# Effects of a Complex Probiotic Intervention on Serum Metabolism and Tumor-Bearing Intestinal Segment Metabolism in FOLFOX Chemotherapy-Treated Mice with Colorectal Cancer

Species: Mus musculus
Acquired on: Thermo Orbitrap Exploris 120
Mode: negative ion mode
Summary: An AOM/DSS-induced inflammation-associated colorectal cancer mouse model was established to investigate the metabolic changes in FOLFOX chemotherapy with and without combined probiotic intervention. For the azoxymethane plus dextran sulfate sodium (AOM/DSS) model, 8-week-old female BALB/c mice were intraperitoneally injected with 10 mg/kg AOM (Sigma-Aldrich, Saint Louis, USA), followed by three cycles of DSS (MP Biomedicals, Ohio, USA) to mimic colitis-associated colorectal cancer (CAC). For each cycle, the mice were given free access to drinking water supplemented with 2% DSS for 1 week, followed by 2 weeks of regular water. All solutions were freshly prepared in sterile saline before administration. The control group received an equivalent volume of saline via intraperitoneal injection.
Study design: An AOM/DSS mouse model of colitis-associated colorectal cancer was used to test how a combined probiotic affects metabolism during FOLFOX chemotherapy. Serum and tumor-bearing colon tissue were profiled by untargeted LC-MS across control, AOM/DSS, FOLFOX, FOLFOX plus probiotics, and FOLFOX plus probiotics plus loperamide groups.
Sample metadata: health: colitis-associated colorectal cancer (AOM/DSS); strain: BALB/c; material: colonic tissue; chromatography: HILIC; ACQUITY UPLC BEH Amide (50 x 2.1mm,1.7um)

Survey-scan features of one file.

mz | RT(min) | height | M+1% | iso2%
798.576 | 1.73 | 1.2e5 | - | -
1024.677 | 1.73 | 1.2e5 | - | -
119.034 | 1.73 | 1.1e5 | - | -
891.570 | 1.73 | 1.1e5 | - | -
96.009 | 1.73 | 9.3e4 | - | -
200.049 | 1.73 | 9.2e4 | - | -
747.563 | 1.74 | 1.1e6 | 46 | -
566.379 | 1.74 | 4.9e5 | - | -
750.538 | 1.74 | 4.4e5 | 49 | -
374.074 | 1.74 | 3.6e5 | - | -
235.973 | 1.74 | 2.6e5 | - | -
813.540 | 1.74 | 2.4e5 | - | -
723.519 | 1.74 | 2.4e5 | - | -
516.343 | 1.74 | 2.2e5 | - | -
569.355 | 1.74 | 1.7e5 | - | -
156.066 | 1.74 | 1.5e5 | - | -
454.118 | 1.74 | 1.3e5 | - | -
152.071 | 1.74 | 9.9e4 | - | -
626.344 | 1.75 | 1.2e6 | 37 | 14
146.027 | 1.75 | 1.2e6 | - | -
80.965 | 1.75 | 1.0e6 | - | -
733.547 | 1.75 | 9.3e5 | 43 | -
578.299 | 1.75 | 7.9e5 | - | -
736.522 | 1.75 | 5.3e5 | - | -
629.319 | 1.75 | 4.9e5 | 32 | -
110.975 | 1.75 | 4.6e5 | - | -
392.181 | 1.75 | 3.8e5 | - | -
219.977 | 1.75 | 3.4e5 | - | -
455.176 | 1.75 | 2.7e5 | - | -
86.024 | 1.75 | 2.5e5 | - | -
179.037 | 1.75 | 1.8e5 | - | -
162.022 | 1.75 | 1.4e5 | - | -
346.054 | 1.75 | 1.3e5 | - | -
101.980 | 1.75 | 1.1e5 | - | -
328.095 | 1.75 | 1.0e5 | - | -
567.339 | 1.76 | 1.1e6 | - | -
666.469 | 1.76 | 4.9e5 | - | -
236.991 | 1.76 | 2.9e5 | - | -
172.957 | 1.76 | 2.8e5 | - | -
183.027 | 1.76 | 2.7e5 | - | -
566.344 | 1.76 | 2.5e5 | - | -
164.056 | 1.76 | 2.4e5 | - | -
154.947 | 1.76 | 2.2e5 | - | -
641.352 | 1.76 | 1.7e5 | - | -
603.376 | 1.76 | 1.7e5 | - | -
134.047 | 1.76 | 1.5e5 | - | -
213.087 | 1.76 | 1.3e5 | - | -
148.007 | 1.76 | 1.2e5 | - | -
604.358 | 1.77 | 1.2e6 | 34 | 20
199.087 | 1.77 | 6.1e5 | 20 | -
905.515 | 1.77 | 5.9e5 | 64 | -
478.328 | 1.77 | 5.6e5 | 26 | -
607.334 | 1.77 | 4.3e5 | - | -
585.351 | 1.77 | 4.0e5 | - | -
562.349 | 1.77 | 3.6e5 | - | -
869.552 | 1.77 | 3.6e5 | - | -
371.242 | 1.77 | 2.5e5 | - | -
434.238 | 1.77 | 1.8e5 | - | -
328.235 | 1.77 | 1.1e5 | - | -
540.325 | 1.78 | 1.1e6 | - | -
549.290 | 1.78 | 9.5e5 | - | -
327.092 | 1.78 | 9.1e5 | - | -
583.335 | 1.78 | 8.5e5 | 28 | -
565.265 | 1.78 | 7.7e5 | - | -
476.312 | 1.78 | 7.6e5 | 24 | -
727.411 | 1.78 | 6.4e5 | 46 | -
577.360 | 1.78 | 6.1e5 | - | -
562.291 | 1.78 | 4.9e5 | - | -
142.025 | 1.78 | 4.9e5 | - | -
620.352 | 1.78 | 4.3e5 | - | -
664.453 | 1.78 | 3.9e5 | - | -
522.273 | 1.78 | 3.6e5 | - | -
636.325 | 1.78 | 2.7e5 | - | -
325.107 | 1.78 | 2.6e5 | - | -
325.113 | 1.78 | 2.4e5 | - | -
174.992 | 1.78 | 1.5e5 | - | -
164.035 | 1.78 | 1.3e5 | - | -
486.297 | 1.80 | 1.2e6 | 35 | -
943.646 | 1.80 | 1.0e6 | - | -
229.155 | 1.80 | 1.0e6 | 12 | -
527.310 | 1.80 | 9.9e5 | - | -
485.090 | 1.80 | 9.8e5 | 17 | -
546.315 | 1.80 | 8.7e5 | 32 | -
638.437 | 1.80 | 6.7e5 | 36 | -
909.546 | 1.80 | 5.9e5 | 56 | -
656.337 | 1.80 | 4.2e5 | - | -
983.642 | 1.80 | 4.1e5 | - | -
907.529 | 1.80 | 3.6e5 | - | -
75.008 | 1.80 | 3.5e5 | - | -
423.154 | 1.80 | 2.7e5 | - | -
626.300 | 1.80 | 2.6e5 | - | -
642.275 | 1.80 | 2.6e5 | - | -
641.413 | 1.80 | 2.5e5 | - | -
599.284 | 1.80 | 2.3e5 | - | -
119.016 | 1.80 | 1.7e5 | - | -
158.988 | 1.80 | 1.7e5 | - | -
182.031 | 1.80 | 1.6e5 | - | -
182.988 | 1.80 | 1.4e5 | - | -
347.108 | 1.80 | 1.4e5 | - | -
360.158 | 1.80 | 1.3e5 | - | -
252.071 | 1.80 | 1.2e5 | - | -
234.975 | 1.80 | 1.2e5 | - | -
187.040 | 1.80 | 1.2e5 | - | -
654.322 | 1.81 | 1.2e6 | 30 | -
520.256 | 1.81 | 8.7e5 | - | -
581.319 | 1.81 | 6.1e5 | - | -
536.230 | 1.81 | 5.0e5 | - | -
640.344 | 1.81 | 4.4e5 | - | -
484.280 | 1.81 | 4.1e5 | - | -
653.341 | 1.81 | 3.9e5 | - | -
179.032 | 1.81 | 3.4e5 | - | -
620.286 | 1.81 | 3.0e5 | - | -
562.222 | 1.81 | 3.0e5 | - | -
604.310 | 1.81 | 2.8e5 | - | -
103.039 | 1.81 | 2.3e5 | - | -
693.381 | 1.81 | 2.1e5 | - | -
206.020 | 1.81 | 1.7e5 | - | -
72.009 | 1.81 | 1.5e5 | - | -
397.993 | 1.81 | 1.3e5 | - | -
273.065 | 1.81 | 1.0e5 | - | -
247.111 | 1.82 | 9.8e5 | - | -
636.422 | 1.82 | 6.3e5 | - | -
83.025 | 1.82 | 5.7e5 | - | -
957.627 | 1.82 | 4.6e5 | - | -
963.568 | 1.82 | 4.5e5 | - | -
121.029 | 1.82 | 3.3e5 | - | -
536.333 | 1.82 | 2.9e5 | - | -
392.118 | 1.82 | 2.5e5 | - | -
652.308 | 1.82 | 2.4e5 | - | -
226.082 | 1.82 | 2.0e5 | - | -
356.170 | 1.82 | 1.7e5 | - | -
236.104 | 1.82 | 1.6e5 | - | -
146.024 | 1.82 | 1.5e5 | - | -
250.144 | 1.82 | 1.2e5 | - | -
256.019 | 1.82 | 1.1e5 | - | -
448.281 | 1.83 | 1.1e6 | - | -
502.292 | 1.83 | 9.7e5 | 29 | -
557.319 | 1.83 | 8.8e5 | - | -
144.030 | 1.83 | 5.3e5 | - | -
480.308 | 1.83 | 5.2e5 | - | -
190.017 | 1.83 | 5.2e5 | - | -
530.300 | 1.83 | 4.0e5 | - | -
367.098 | 1.83 | 3.5e5 | - | -
555.303 | 1.83 | 2.7e5 | - | -
523.277 | 1.83 | 2.7e5 | - | -
241.046 | 1.83 | 2.4e5 | - | -
542.285 | 1.83 | 2.1e5 | - | -
551.085 | 1.83 | 1.5e5 | - | -
160.040 | 1.83 | 1.3e5 | - | -
213.051 | 1.83 | 1.2e5 | - | -
364.123 | 1.83 | 1.1e5 | - | -
897.570 | 1.84 | 1.1e6 | - | -
895.552 | 1.84 | 1.0e6 | - | -
79.957 | 1.84 | 9.6e5 | - | -
130.014 | 1.84 | 8.3e5 | - | -
494.240 | 1.84 | 8.2e5 | - | -
610.405 | 1.84 | 6.3e5 | - | -
488.089 | 1.84 | 6.3e5 | 25 | -
931.612 | 1.84 | 6.2e5 | - | -
510.214 | 1.84 | 5.4e5 | - | -
458.264 | 1.84 | 5.3e5 | - | -
552.328 | 1.84 | 4.9e5 | - | -
111.947 | 1.84 | 4.0e5 | - | -
594.270 | 1.84 | 3.9e5 | - | -
95.025 | 1.84 | 3.2e5 | - | -
112.040 | 1.84 | 2.2e5 | - | -
272.033 | 1.84 | 1.9e5 | - | -
856.504 | 1.84 | 1.9e5 | - | -
557.294 | 1.84 | 1.8e5 | - | -
209.045 | 1.84 | 1.5e5 | - | -
233.154 | 1.84 | 1.3e5 | - | -
287.062 | 1.84 | 1.2e5 | - | -
626.268 | 1.85 | 1.0e6 | - | -
258.054 | 1.85 | 9.7e5 | - | -
612.315 | 1.85 | 7.1e5 | - | -
321.050 | 1.85 | 6.7e5 | - | -
985.659 | 1.85 | 5.3e5 | 57 | -
838.557 | 1.85 | 5.1e5 | 52 | -
109.040 | 1.85 | 4.9e5 | - | -
777.573 | 1.85 | 4.5e5 | - | -
611.366 | 1.85 | 3.6e5 | - | -
630.322 | 1.85 | 3.4e5 | - | -
510.319 | 1.85 | 3.2e5 | - | -
562.385 | 1.85 | 3.1e5 | - | -
832.508 | 1.85 | 2.9e5 | - | -
193.001 | 1.85 | 2.3e5 | - | -
148.040 | 1.85 | 2.0e5 | - | -
261.054 | 1.85 | 1.8e5 | - | -
392.032 | 1.85 | 1.7e5 | - | -
74.024 | 1.85 | 1.7e5 | - | -
180.077 | 1.85 | 1.7e5 | - | -
169.061 | 1.85 | 1.4e5 | - | -
88.012 | 1.85 | 1.3e5 | - | -
476.276 | 1.86 | 8.4e5 | 30 | -
606.375 | 1.86 | 7.7e5 | 41 | -
233.029 | 1.86 | 6.3e5 | - | -
861.545 | 1.86 | 5.9e5 | - | -
297.096 | 1.86 | 2.8e5 | - | -
166.062 | 1.86 | 2.2e5 | - | -
609.352 | 1.86 | 1.9e5 | - | -
